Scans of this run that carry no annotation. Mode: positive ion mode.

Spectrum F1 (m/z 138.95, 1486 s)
"Mass","intensity"
"80.87","136"
"92.96","136"
"94.90","228"
"96.07","68"
"96.93","689"
"97.85","913"
"98.84","88"
"111.02","374"
"120.95","999"
"138.97","684"

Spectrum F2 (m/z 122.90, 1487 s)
"Mass","intensity"
"56.95","47"
"66.88","45"
"78.91","27"
"80.86","445"
"81.90","348"
"94.29","22"
"95.01","360"
"123.02","999"

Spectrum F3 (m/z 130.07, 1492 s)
"Mass","intensity"
"56.80","63"
"73.96","430"
"83.83","23"
"88.81","187"
"111.91","25"
"130.08","999"

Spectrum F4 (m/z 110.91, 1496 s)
"Mass","intensity"
"68.84","102"
"82.86","49"
"90.29","999"
"92.96","50"
"99.31","137"
"110.96","69"

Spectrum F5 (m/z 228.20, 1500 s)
"Mass","intensity"
"68.92","45"
"70.91","82"
"71.95","57"
"73.84","191"
"80.98","45"
"82.98","56"
"84.85","61"
"87.94","972"
"94.91","63"
"99.91","111"
"101.89","999"
"116.03","485"
"128.06","44"
"130.04","179"
"135.01","103"
"144.11","233"
"158.05","174"
"172.14","106"
"186.13","77"
"200.16","54"
"209.86","85"
"228.14","403"

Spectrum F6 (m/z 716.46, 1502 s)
"Mass","intensity"
"242.12","287"
"293.14","558"
"305.14","327"
"306.39","371"
"321.11","999"
"345.08","374"
"348.57","326"
"349.32","281"
"359.23","453"
"373.18","304"
"383.26","353"
"384.42","442"
"386.46","363"
"399.04","431"
"407.25","295"
"446.41","296"
"457.16","280"
"462.42","533"
"556.52","661"
"563.53","336"
"570.47","288"
"573.53","516"
"601.64","425"
"629.60","981"
"643.51","869"
"646.05","305"
"660.54","370"
"698.67","469"

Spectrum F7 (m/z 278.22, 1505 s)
"Mass","intensity"
"80.95","134"
"93.02","97"
"94.85","406"
"106.89","78"
"108.98","154"
"120.94","173"
"122.94","129"
"127.98","49"
"130.99","165"
"135.00","154"
"141.74","62"
"145.09","82"
"149.09","93"
"152.09","201"
"159.09","58"
"163.03","81"
"165.96","50"
"167.07","999"
"168.06","67"
"177.25","147"
"179.18","52"
"204.39","66"
"205.25","210"
"212.32","56"
"222.22","258"
"236.13","190"
"260.15","153"
"278.07","59"

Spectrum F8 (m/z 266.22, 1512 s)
"Mass","intensity"
"78.88","98"
"80.92","106"
"82.93","48"
"87.84","172"
"90.95","91"
"92.88","121"
"94.88","434"
"96.91","190"
"104.91","68"
"106.99","128"
"108.97","197"
"111.00","50"
"118.98","135"
"120.92","48"
"132.98","92"
"137.11","70"
"140.11","53"
"141.94","67"
"151.15","41"
"160.99","267"
"168.05","68"
"170.07","66"
"178.99","381"
"196.06","999"
"210.14","45"
"220.11","63"
"224.06","55"

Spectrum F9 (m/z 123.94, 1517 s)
"Mass","intensity"
"81.82","141"
"82.89","584"
"83.78","26"
"95.91","82"
"105.83","34"
"106.92","70"
"124.01","999"

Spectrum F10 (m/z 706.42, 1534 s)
"Mass","intensity"
"273.41","167"
"283.20","172"
"287.03","128"
"311.27","164"
"321.20","147"
"339.40","133"
"349.19","127"
"351.27","233"
"353.15","125"
"363.27","258"
"375.34","190"
"384.44","151"
"417.35","223"
"438.41","136"
"459.43","144"
"466.07","176"
"487.34","142"
"494.46","208"
"532.59","282"
"559.42","178"
"560.50","251"
"565.55","229"
"567.49","185"
"605.54","369"
"615.54","285"
"633.37","999"
"650.46","703"
"688.76","370"

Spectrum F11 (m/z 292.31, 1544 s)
"Mass","intensity"
"88.03","62"
"90.91","130"
"92.99","130"
"94.94","267"
"106.95","122"
"108.91","351"
"111.92","58"
"116.89","61"
"120.98","331"
"122.94","105"
"124.96","69"
"131.00","72"
"134.96","250"
"137.12","79"
"145.15","138"
"149.15","84"
"159.20","61"
"165.99","219"
"168.26","62"
"177.21","183"
"179.03","100"
"180.46","431"
"181.20","999"
"182.09","110"
"205.09","159"
"222.22","300"
"264.23","85"
"292.13","72"

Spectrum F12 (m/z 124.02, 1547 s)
"Mass","intensity"
"82.03","84"
"82.93","958"
"94.86","70"
"95.98","56"
"96.85","119"
"106.93","76"
"108.92","46"
"123.96","999"

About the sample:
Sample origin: Echinacea purpurea
Acquired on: LTQ XL
Preparation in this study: Plant material and supplements extracted; some extracts fractionated by water-methanol steps; analysed by LC-MS/MS on an LTQ XL.
Material: root extract
Dataset: Analysis of botanicals and botanical supplements by LC-MS/MS-based molecular networking: approaches for annotating plant metabolites and authentication
